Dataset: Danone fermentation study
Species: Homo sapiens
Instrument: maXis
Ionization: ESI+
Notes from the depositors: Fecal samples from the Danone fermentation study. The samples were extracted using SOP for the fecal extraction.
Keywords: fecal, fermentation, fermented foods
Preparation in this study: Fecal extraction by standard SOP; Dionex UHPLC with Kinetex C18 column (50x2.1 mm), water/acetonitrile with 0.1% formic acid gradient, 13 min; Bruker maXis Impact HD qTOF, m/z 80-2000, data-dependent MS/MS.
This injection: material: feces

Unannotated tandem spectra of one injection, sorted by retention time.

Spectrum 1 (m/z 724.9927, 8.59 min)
m/z, height
724.9954, 999
723.0231, 176
722.5172, 197
722.4850, 117
721.4851, 128
704.4638, 89
693.4805, 48
577.1436, 48
515.3143, 54
457.2788, 48
417.2677, 52
399.2390, 53
337.1055, 93
319.2139, 49
287.1733, 50
285.2109, 52
275.2014, 55
273.1939, 65
262.1972, 71
258.1719, 83
253.1957, 70
233.1731, 218
229.1438, 89
203.1292, 122
186.1309, 52
175.1324, 224
173.1153, 48
157.1222, 72
117.0903, 213
108.0867, 53
87.0439, 647
81.0285, 67

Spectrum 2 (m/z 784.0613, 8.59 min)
m/z, height
784.0610, 999
781.5726, 173
781.5034, 95
780.5654, 91
780.4620, 251
776.0434, 138
775.5418, 133
750.5894, 186
737.5032, 136
680.4720, 96
679.4609, 145
621.4218, 172
588.5324, 240
563.3839, 121
505.3340, 166
447.2961, 176
445.2761, 90
389.2534, 175
365.1339, 105
331.2330, 85
328.3187, 109
313.1992, 89
302.2070, 153
278.2432, 91
273.1872, 140
260.2366, 180
244.1667, 140
243.2117, 188
233.1767, 138
215.1429, 143
184.0724, 158
175.1309, 128
118.0938, 84
117.0911, 216
101.0954, 167
99.0788, 104

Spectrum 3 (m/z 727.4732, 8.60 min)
m/z, height
727.4724, 999
725.4958, 309
725.3912, 13
724.9952, 356
724.5225, 19
723.5176, 15
707.4518, 15
705.4435, 13
704.9727, 24
704.4723, 17
690.4797, 15
681.4764, 16
621.4239, 16
475.2914, 14
401.2224, 15
365.1219, 16
337.1096, 19
316.1977, 17
287.1797, 25
285.2105, 15
258.1681, 17
233.1728, 25
229.1443, 50
215.1550, 21
203.1254, 33
200.1207, 23
175.1321, 42
157.1246, 16
117.0907, 36
115.0741, 26
108.0854, 18
88.0472, 20
87.0437, 162
81.0309, 19

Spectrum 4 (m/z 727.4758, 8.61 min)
m/z, height
727.4756, 999
725.4985, 278
725.4260, 27
724.9954, 410
724.5510, 16
724.5021, 17
712.5480, 17
705.4693, 18
704.4761, 30
429.2882, 15
417.2442, 22
365.1471, 15
337.1017, 17
296.1927, 16
291.2176, 16
273.1850, 22
262.1894, 20
258.1612, 28
253.8472, 31
234.1816, 16
233.1740, 19
215.1529, 41
203.1268, 17
200.1237, 20
175.1294, 51
173.1170, 21
166.1276, 21
159.1395, 16
145.0823, 28
117.0922, 75
115.0761, 27
108.0881, 16
99.0787, 17
87.0430, 177
81.0308, 33

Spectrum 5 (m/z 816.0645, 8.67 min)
m/z, height
816.0649, 999
814.5257, 80
814.0854, 86
813.5873, 130
813.0867, 210
812.5700, 54
812.4728, 43
796.6586, 35
795.5496, 56
737.5074, 36
679.4590, 42
661.4467, 41
621.4124, 53
525.3438, 27
471.3338, 28
447.2885, 37
438.2823, 29
389.2558, 42
383.9327, 35
371.2380, 30
365.1374, 62
351.2228, 33
285.2122, 33
273.1892, 41
264.2666, 52
233.1760, 35
184.0731, 95
175.1341, 41
159.1348, 34
157.1209, 41
157.1043, 36
117.0916, 108
87.0453, 64
81.0307, 26

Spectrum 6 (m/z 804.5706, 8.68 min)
m/z, height
804.5634, 476
802.5937, 168
802.5472, 183
801.5822, 343
800.5417, 273
790.5814, 183
784.5956, 168
778.1802, 168
744.8484, 187
730.1544, 172
635.4648, 187
569.4373, 195
519.2903, 176
507.3053, 203
503.3863, 238
477.2062, 234
430.2938, 164
417.2396, 164
366.1377, 191
365.1345, 453
328.3048, 172
291.2123, 347
260.1796, 215
244.1634, 203
233.1743, 363
215.1473, 168
211.0959, 207
203.1264, 183
186.1220, 554
175.1336, 956
175.1073, 215
166.1255, 297
145.1017, 195
137.1061, 207
117.0905, 999
115.0714, 293

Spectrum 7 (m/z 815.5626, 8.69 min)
m/z, height
815.5602, 999
813.5842, 281
813.0875, 223
812.5961, 23
812.4550, 24
679.4658, 19
612.4130, 17
563.3755, 21
552.5295, 18
505.3852, 23
505.3471, 17
487.3307, 20
471.3488, 47
467.3048, 24
447.2992, 33
438.2855, 22
389.2438, 17
365.1348, 67
338.1056, 22
337.1010, 30
302.2077, 28
273.1893, 31
264.2682, 25
244.1633, 20
233.1758, 19
215.1463, 20
215.1036, 17
186.1225, 23
184.0706, 20
176.1388, 26
175.1292, 21
117.0904, 91
99.0812, 24

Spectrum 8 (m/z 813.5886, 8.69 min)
m/z, height
813.5848, 999
812.0658, 246
811.6049, 226
811.5414, 211
811.4719, 177
811.1027, 255
810.5990, 246
810.4733, 466
809.5865, 318
809.4677, 486
795.5388, 165
679.4610, 153
675.5027, 153
621.4182, 148
563.3810, 165
505.3350, 142
497.3221, 255
471.3530, 171
365.1396, 469
365.0979, 159
363.9201, 182
337.1056, 179
331.2100, 159
291.2170, 139
273.1850, 174
264.2655, 174
263.0193, 174
255.1684, 145
233.1764, 148
215.1582, 304
186.1268, 371
184.0750, 385
175.1337, 197
117.0920, 510
115.0761, 272
89.0598, 145

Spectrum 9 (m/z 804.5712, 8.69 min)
m/z, height
804.5599, 90
801.5479, 155
795.5287, 104
785.5861, 90
679.4738, 102
642.5598, 85
633.4333, 101
621.4216, 88
588.5377, 118
563.3798, 83
561.3826, 85
447.2917, 173
389.2494, 161
331.2319, 94
321.2544, 94
313.2037, 126
302.7062, 80
299.7343, 109
299.1432, 201
291.2162, 105
273.1875, 201
270.7087, 142
260.2358, 160
244.1637, 161
237.0405, 90
234.1825, 88
233.1738, 264
215.1441, 310
186.1244, 243
176.1308, 104
175.1337, 598
117.0906, 999
101.0934, 155
99.0809, 80
87.0416, 102
81.0305, 133

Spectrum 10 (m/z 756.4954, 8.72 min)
m/z, height
756.4946, 999
754.5931, 16
754.5159, 178
754.1706, 17
754.0155, 221
753.9392, 22
753.5863, 26
753.5123, 15
739.5643, 22
737.5325, 19
734.5854, 16
734.5013, 30
733.9913, 21
733.4910, 78
721.4629, 17
707.4536, 15
705.4642, 16
533.3265, 15
441.2945, 18
411.3784, 15
365.1288, 19
338.1082, 56
337.1075, 184
287.1749, 17
284.1621, 15
258.1685, 39
229.1395, 22
215.1462, 19
204.1275, 23
203.1270, 20
200.1218, 28
145.0856, 29
117.0925, 23
87.0436, 213
81.0311, 26

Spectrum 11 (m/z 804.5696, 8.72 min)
m/z, height
804.5723, 84
801.5530, 220
796.5516, 84
737.5029, 101
728.4382, 76
727.4327, 124
679.4737, 82
640.5424, 90
622.4297, 82
621.4132, 128
598.3034, 77
563.3712, 122
523.3843, 76
487.3264, 94
447.2939, 138
418.2954, 97
411.0930, 80
355.0324, 408
331.2166, 87
313.2043, 77
302.7079, 97
291.2162, 202
273.1883, 335
255.1579, 83
244.1667, 454
235.0220, 122
233.1767, 669
215.1454, 253
191.0356, 92
186.1223, 188
176.1357, 99
175.1323, 370
157.1029, 162
117.0908, 999
99.0800, 197
81.0327, 232

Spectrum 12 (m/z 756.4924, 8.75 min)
m/z, height
756.4963, 999
754.8873, 16
754.5160, 317
754.0182, 355
753.5685, 16
753.4647, 14
752.5400, 15
733.5065, 20
710.5007, 13
598.5331, 17
411.3640, 18
365.1350, 23
345.2261, 17
341.1971, 13
338.1109, 41
337.2128, 13
337.1069, 151
316.2097, 14
287.6879, 20
287.1875, 16
261.1856, 14
258.1634, 42
233.1150, 17
229.1456, 23
203.1294, 34
200.1221, 40
137.1048, 12
117.0919, 12
115.0758, 16
87.0440, 139
81.0308, 37

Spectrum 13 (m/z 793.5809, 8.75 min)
m/z, height
791.5428, 214
790.5621, 82
790.5162, 100
789.5580, 169
774.5910, 72
747.4844, 72
733.9868, 87
519.3137, 71
494.3656, 121
465.3672, 71
441.3044, 76
425.3212, 76
378.2795, 96
349.2621, 114
337.1014, 176
320.2334, 85
309.2273, 103
291.2169, 176
276.2428, 71
263.2083, 71
262.1978, 386
233.1748, 778
204.1568, 176
175.1334, 999
167.1358, 82
159.1391, 165
157.1214, 129
146.1108, 107
137.1078, 140
117.0900, 705
116.0813, 74
115.0749, 161
108.0876, 94
101.0940, 85
99.0796, 167
87.0422, 118

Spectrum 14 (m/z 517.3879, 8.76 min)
m/z, height
517.3876, 999
515.3627, 83
251.1232, 25
235.1336, 76
234.1199, 60
233.1154, 339
195.1377, 26
133.1025, 10
101.0724, 14

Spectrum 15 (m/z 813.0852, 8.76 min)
m/z, height
813.0815, 999
811.1105, 85
810.6182, 196
810.5555, 95
809.5720, 81
809.5354, 76
804.5654, 99
795.5485, 138
737.5015, 214
680.4614, 95
679.4539, 172
621.4197, 254
563.3749, 276
525.3546, 76
505.3372, 322
503.3225, 82
447.2925, 165
389.2525, 190
360.2470, 109
291.2215, 81
273.1815, 92
273.1631, 79
244.1698, 79
233.1722, 82
215.1494, 117
186.1274, 120
184.0712, 81
175.1332, 330
117.0905, 227
115.0759, 98
101.0972, 135
99.0795, 176
81.0320, 147

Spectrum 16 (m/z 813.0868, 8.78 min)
m/z, height
813.0856, 999
811.5659, 84
811.1042, 91
810.6055, 230
805.5747, 70
796.5447, 52
795.5539, 81
737.4890, 110
679.4496, 103
621.4239, 142
563.3698, 131
506.3463, 100
505.3365, 183
447.2914, 77
429.2763, 64
371.2447, 53
331.2278, 111
313.1995, 70
302.2115, 93
255.1525, 58
244.1657, 71
233.1729, 135
215.1658, 90
215.1461, 63
206.1417, 52
186.1260, 57
175.1330, 323
157.1208, 52
157.0994, 54
117.0913, 178
115.0739, 102
101.0976, 90
99.0799, 70

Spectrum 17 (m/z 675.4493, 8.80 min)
m/z, height
675.4470, 999
673.5487, 75
673.4730, 371
673.4027, 63
672.9651, 229
672.4911, 78
657.5029, 57
652.9648, 46
417.2297, 75
396.3698, 46
395.2827, 41
379.2970, 42
378.2972, 42
371.2388, 40
366.1397, 47
365.1360, 653
365.0711, 47
358.2857, 180
357.2803, 290
337.1060, 251
299.2616, 133
293.2026, 58
281.2486, 53
249.1873, 39
247.1608, 57
235.1618, 78
211.1418, 41
206.1358, 41
158.1274, 44
157.1228, 68
141.1342, 59
134.0469, 38
115.0752, 42
101.0726, 47
99.0820, 63
87.0429, 100

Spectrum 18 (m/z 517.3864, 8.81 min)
m/z, height
517.3872, 999
515.4554, 24
515.3575, 294
515.2956, 55
479.0447, 22
470.3577, 23
235.1294, 191
234.1159, 71
233.1152, 668
231.1002, 31
217.2037, 21
217.1252, 28
195.1387, 53
135.1156, 20
101.0714, 21

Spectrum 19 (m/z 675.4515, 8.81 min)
m/z, height
675.4515, 999
673.4781, 546
672.9755, 223
672.4833, 170
652.9517, 59
631.4244, 44
589.4270, 44
584.4056, 44
411.3610, 59
392.2487, 47
380.2459, 44
366.1387, 254
365.1360, 738
358.2801, 55
357.2799, 211
355.2642, 62
339.1057, 43
337.1068, 304
313.2016, 78
300.2557, 63
299.2577, 175
283.2555, 44
279.2278, 71
277.2131, 43
245.2237, 53
206.1418, 120
195.1526, 50
175.1298, 43
157.1249, 48
135.1194, 58
121.1065, 66
117.0942, 61
115.0767, 52
101.0719, 97
99.0812, 137
87.0456, 160

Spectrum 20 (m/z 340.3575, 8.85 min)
m/z, height
340.3576, 999
338.3393, 27
338.1080, 121
338.0016, 8
309.0196, 7
181.0562, 5
163.0764, 22
156.1436, 6
111.1166, 6
107.0843, 8
102.0874, 8
88.0775, 18

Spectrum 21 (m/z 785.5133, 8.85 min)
m/z, height
785.5140, 999
783.6046, 58
783.5356, 366
783.0364, 327
782.9494, 23
782.5703, 24
781.5576, 43
781.5043, 24
763.5281, 43
763.0184, 56
762.5131, 58
733.4993, 29
617.4525, 31
445.2361, 20
417.2365, 20
389.2524, 26
365.1401, 41
349.2401, 20
326.3334, 21
291.2121, 21
287.1769, 31
261.1732, 25
258.1624, 32
234.1854, 21
203.1302, 57
200.1147, 30
185.1160, 32
115.0745, 29
87.0440, 304

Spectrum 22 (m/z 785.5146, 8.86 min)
m/z, height
785.5131, 999
783.6428, 23
783.5388, 289
783.4742, 31
783.0358, 228
782.5472, 25
781.5723, 47
765.5013, 20
764.5229, 16
764.0159, 20
763.5049, 16
763.0106, 69
762.5062, 51
747.5045, 14
733.9529, 14
733.4766, 18
710.6462, 14
708.4781, 17
707.4362, 16
704.4761, 14
617.4724, 17
591.3795, 17
531.3067, 14
475.2858, 14
365.1422, 37
342.2007, 17
337.1095, 18
287.1769, 18
261.1724, 35
258.1671, 18
203.1261, 42
184.0767, 17
145.0852, 21
101.0721, 16
87.0441, 149

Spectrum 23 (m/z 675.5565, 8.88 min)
m/z, height
673.4880, 52
375.2920, 91
365.1375, 113
358.2827, 351
357.2787, 999
339.2647, 55
337.1048, 67
311.2730, 40
284.2639, 55
283.2632, 312
265.2508, 44

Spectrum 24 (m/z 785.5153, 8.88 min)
m/z, height
785.5140, 999
783.5390, 303
783.3921, 13
783.0375, 410
782.9467, 25
782.5690, 13
781.5687, 21
768.5809, 14
765.4907, 15
763.5145, 26
763.0166, 60
762.5161, 67
761.8950, 13
733.9847, 13
733.4777, 19
710.4936, 15
707.4528, 27
531.3221, 14
429.2815, 15
417.2467, 14
411.3637, 14
287.1848, 20
261.1711, 23
258.1653, 55
235.1322, 13
233.1806, 16
229.1443, 23
203.1297, 14
200.1196, 22
198.1199, 16
146.0888, 13
87.0438, 98
81.0292, 30

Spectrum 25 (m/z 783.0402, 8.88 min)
m/z, height
783.0357, 999
781.0593, 258
780.6300, 86
780.5726, 327
780.4781, 94
779.6124, 143
779.5168, 144
779.4384, 101
779.3796, 71
764.0164, 76
763.5125, 161
763.0079, 164
762.5146, 233
761.4462, 89
733.4977, 91
573.3561, 85
477.3076, 66
475.2925, 85
447.2944, 68
365.1446, 127
337.1060, 127
265.1087, 68
258.1599, 95
203.1293, 268
183.0619, 71
117.0938, 86
87.0441, 843
81.0306, 79

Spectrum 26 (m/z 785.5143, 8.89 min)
m/z, height
785.5152, 999
783.9528, 16
783.5376, 307
783.0410, 281
782.5832, 21
781.5285, 13
764.0227, 14
763.5047, 26
763.0220, 56
762.5141, 37
733.9904, 18
733.5016, 13
707.4473, 16
631.3953, 13
515.3152, 16
475.2892, 17
374.2537, 20
319.2076, 15
258.1662, 23
255.1588, 18
233.1766, 16
229.1409, 28
203.1286, 49
200.1246, 23
145.0841, 16
117.0892, 14
88.0463, 19
87.0444, 141
81.0298, 14

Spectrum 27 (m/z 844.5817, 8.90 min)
m/z, height
844.5837, 999
843.0135, 12
842.6096, 167
842.2270, 17
842.1062, 216
841.8977, 15
841.6666, 18
841.5734, 47
841.2344, 11
841.0805, 18
840.8948, 22
840.6298, 17
834.5934, 21
833.5897, 13
808.0186, 18
679.4592, 16
677.4594, 12
563.3804, 17
531.3667, 12
529.3662, 14
505.3344, 13
389.2434, 18
365.1335, 16
360.2507, 17
337.1047, 13
331.2093, 14
314.2182, 12
313.2017, 11
302.2091, 14
273.1914, 16
233.1765, 24
206.1410, 12
175.1318, 25
117.0899, 37
81.0307, 20

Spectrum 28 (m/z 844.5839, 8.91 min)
m/z, height
844.5837, 999
842.6031, 148
842.4839, 11
842.1077, 156
842.0104, 10
841.9240, 19
841.6373, 14
841.5799, 61
841.2424, 11
841.1050, 24
841.0640, 10
834.6031, 16
833.5816, 17
808.0038, 13
796.5613, 14
795.5424, 13
737.5036, 14
735.4866, 11
719.4944, 10
652.5741, 11
621.4157, 12
505.3312, 16
447.2919, 14
389.2600, 14
371.2300, 10
331.2063, 9
329.1962, 9
313.2067, 11
302.2087, 16
273.1742, 13
233.1763, 19
186.1213, 21
175.1308, 29
118.0938, 12
117.0911, 42
99.0794, 12

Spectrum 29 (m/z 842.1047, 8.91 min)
m/z, height
842.1070, 999
840.5600, 105
840.1344, 130
839.9078, 62
839.5847, 262
838.5918, 79
834.5886, 79
833.5932, 63
795.5508, 68
736.4791, 55
679.4579, 66
621.4119, 113
505.3411, 71
430.2949, 82
429.2816, 68
389.2532, 68
360.7064, 54
329.1978, 75
313.1991, 101
302.2064, 57
273.1642, 75
244.1657, 71
233.1726, 110
215.1428, 73
186.1271, 104
175.1323, 175
157.1229, 86
117.0936, 183
81.0314, 104

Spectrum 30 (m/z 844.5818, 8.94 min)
m/z, height
844.5831, 999
842.6093, 152
842.1086, 182
841.5762, 25
841.1079, 12
840.9301, 8
834.0994, 17
833.6188, 14
808.0038, 9
796.5402, 9
795.5394, 16
738.5078, 10
680.4554, 8
679.4614, 23
677.4493, 10
621.4212, 16
563.3843, 22
561.3470, 9
531.3679, 9
505.3335, 15
448.2983, 9
447.2977, 21
389.2597, 13
360.2404, 10
331.2261, 12
313.2000, 9
291.2156, 10
273.1879, 24
244.1638, 12
233.1795, 16
175.1354, 18
117.0901, 30
101.0974, 11
99.0811, 15
87.0423, 12
81.0308, 10

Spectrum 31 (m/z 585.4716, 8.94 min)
m/z, height
585.4703, 999
583.4442, 51
583.3739, 9
583.3039, 12
582.8635, 11
582.4523, 21
582.4273, 15
582.3777, 19
579.7934, 8
575.5522, 7
557.7841, 7
531.2378, 8
485.4151, 8
451.3917, 7
443.3169, 10
425.3437, 7
419.1400, 8
398.3534, 23
397.3459, 31
397.3080, 11
305.1727, 11
303.2154, 7
301.1776, 20
301.1469, 11
283.2766, 7
255.2723, 7
223.0949, 8
221.1480, 8
213.0396, 11
197.1275, 7
175.1465, 7
166.0840, 7
130.9019, 8
117.0923, 19
107.0864, 7
86.1035, 10

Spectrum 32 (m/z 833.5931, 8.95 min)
m/z, height
829.6429, 129
829.5644, 142
795.5480, 160
737.5025, 203
680.4680, 136
679.4594, 252
652.5830, 279
621.4147, 425
563.3692, 331
561.3561, 228
505.3338, 245
476.3336, 135
447.2892, 454
445.2756, 142
389.2527, 275
371.2389, 176
360.2507, 185
331.2281, 288
302.7025, 186
302.2078, 348
299.7285, 150
273.1891, 477
244.1676, 603
233.1748, 484
215.1473, 319
186.1244, 510
176.1389, 151
175.1310, 614
159.1373, 145
157.1253, 201
117.0907, 999
115.0740, 345
101.0970, 240
99.0797, 304
87.0439, 236
81.0325, 130

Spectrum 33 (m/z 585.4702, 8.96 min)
m/z, height
585.4694, 999
583.8840, 23
583.6161, 9
583.4535, 81
583.3746, 26
583.2954, 14
582.8663, 37
582.4643, 24
582.4145, 13
582.3690, 30
567.4193, 14
550.7729, 11
467.4404, 9
423.7686, 10
415.3197, 11
411.3626, 44
398.3475, 36
397.3483, 91
393.3524, 11
337.1196, 10
317.1756, 38
308.2900, 13
295.2310, 9
259.1701, 9
216.0915, 13
196.9155, 9
189.1642, 18
161.1336, 11
159.1176, 9
145.1063, 11
124.0808, 10
117.0860, 11
111.1193, 11
101.0697, 13
87.0460, 9
81.0666, 25

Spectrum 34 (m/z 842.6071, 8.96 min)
m/z, height
842.6030, 999
841.0903, 158
840.6351, 97
840.5850, 71
840.1317, 90
839.9147, 70
839.6214, 151
839.5682, 97
833.5901, 68
796.5516, 72
795.5453, 143
737.5051, 146
680.4719, 76
679.4567, 211
621.4221, 233
563.3774, 249
562.3724, 68
505.3380, 172
447.3145, 103
447.2871, 141
429.2786, 78
389.2526, 154
313.1982, 97
302.2143, 79
291.2173, 67
273.1836, 87
244.1697, 73
233.1750, 183
175.1323, 244
157.1066, 159
117.0905, 238
115.0741, 96
99.0801, 70
81.0313, 151

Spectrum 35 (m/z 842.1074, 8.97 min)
m/z, height
842.1073, 999
840.5851, 125
840.1292, 149
839.6211, 129
839.3881, 78
838.6238, 78
834.0923, 99
795.5452, 159
737.5015, 195
735.4875, 95
680.4570, 102
679.4611, 200
621.4236, 231
619.4019, 97
564.3849, 89
563.3768, 240
506.3421, 157
505.3333, 230
447.2910, 261
445.2750, 105
389.2530, 124
302.2097, 235
244.1677, 156
233.1750, 97
215.1487, 105
175.1348, 234
159.1387, 76
117.0919, 224
115.0764, 101
99.0839, 88

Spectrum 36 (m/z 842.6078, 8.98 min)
m/z, height
842.6082, 999
841.0964, 211
840.9128, 132
840.5723, 120
840.1088, 88
839.9197, 92
839.6306, 217
839.0999, 69
838.6189, 76
835.5615, 68
834.1100, 94
833.5974, 111
795.5520, 100
737.5042, 168
680.4622, 105
679.4589, 254
621.4184, 144
619.4117, 94
563.3840, 235
505.3358, 319
447.2961, 196
445.2790, 79
429.2791, 77
389.2474, 194
371.2394, 102
366.1385, 73
331.2220, 99
313.1994, 144
244.1658, 141
233.1781, 99
186.1250, 157
175.1342, 326
117.0914, 216
115.0741, 204
99.0821, 169
81.0322, 167

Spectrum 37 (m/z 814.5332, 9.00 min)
m/z, height
814.5383, 999
812.6257, 80
812.5641, 365
812.0630, 292
811.9904, 37
811.6367, 49
810.6342, 28
810.5841, 38
806.9938, 29
796.5475, 37
793.5296, 32
792.5333, 38
792.0422, 120
791.5331, 118
764.5113, 30
762.8903, 28
762.5105, 41
670.4451, 30
652.5851, 42
531.3130, 31
505.3566, 48
473.3657, 29
365.1383, 29
338.1048, 28
302.2057, 28
291.2226, 28
287.1868, 31
258.1699, 35
244.1648, 36
203.1269, 51
184.0737, 32
175.1315, 31
117.0925, 42
88.0477, 30
87.0442, 188
81.0311, 32

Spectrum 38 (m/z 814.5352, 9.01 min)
m/z, height
814.5359, 999
812.6282, 93
812.5632, 279
812.4388, 21
812.0590, 385
811.6219, 59
811.5773, 39
810.6034, 29
810.5634, 15
793.0339, 20
792.5409, 34
792.0295, 67
791.5314, 64
765.5018, 20
764.1860, 15
652.5822, 22
636.5751, 22
554.3787, 18
475.2938, 23
341.1902, 23
325.2200, 17
306.1685, 15
305.8672, 25
233.1679, 16
230.1421, 17
203.1299, 24
200.1234, 53
186.1308, 20
184.0729, 25
175.1334, 26
145.0880, 18
117.0907, 45
99.0791, 22
88.0466, 26
87.0441, 217
81.0293, 34

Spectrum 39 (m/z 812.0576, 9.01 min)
m/z, height
812.0553, 999
810.0843, 196
809.5867, 206
808.4916, 55
792.5231, 170
792.0369, 96
791.5325, 239
768.5349, 52
583.8999, 50
534.3240, 54
533.3361, 49
496.3487, 49
476.2940, 52
467.3047, 53
399.2366, 61
389.2517, 86
371.2407, 44
363.9139, 68
313.1992, 62
306.1805, 49
261.1723, 47
233.1730, 111
229.1445, 53
227.1186, 47
204.1338, 61
203.1758, 48
203.1297, 121
157.1213, 71
117.0893, 72
101.0682, 67
99.0801, 72
87.0443, 502
81.0289, 97

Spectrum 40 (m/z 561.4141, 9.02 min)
m/z, height
561.4134, 353
559.4734, 151
559.3859, 130
327.3354, 125
311.3114, 71
310.3108, 973
309.3258, 139
299.3085, 143
283.2860, 51
282.2803, 999
281.2949, 123
117.0906, 32
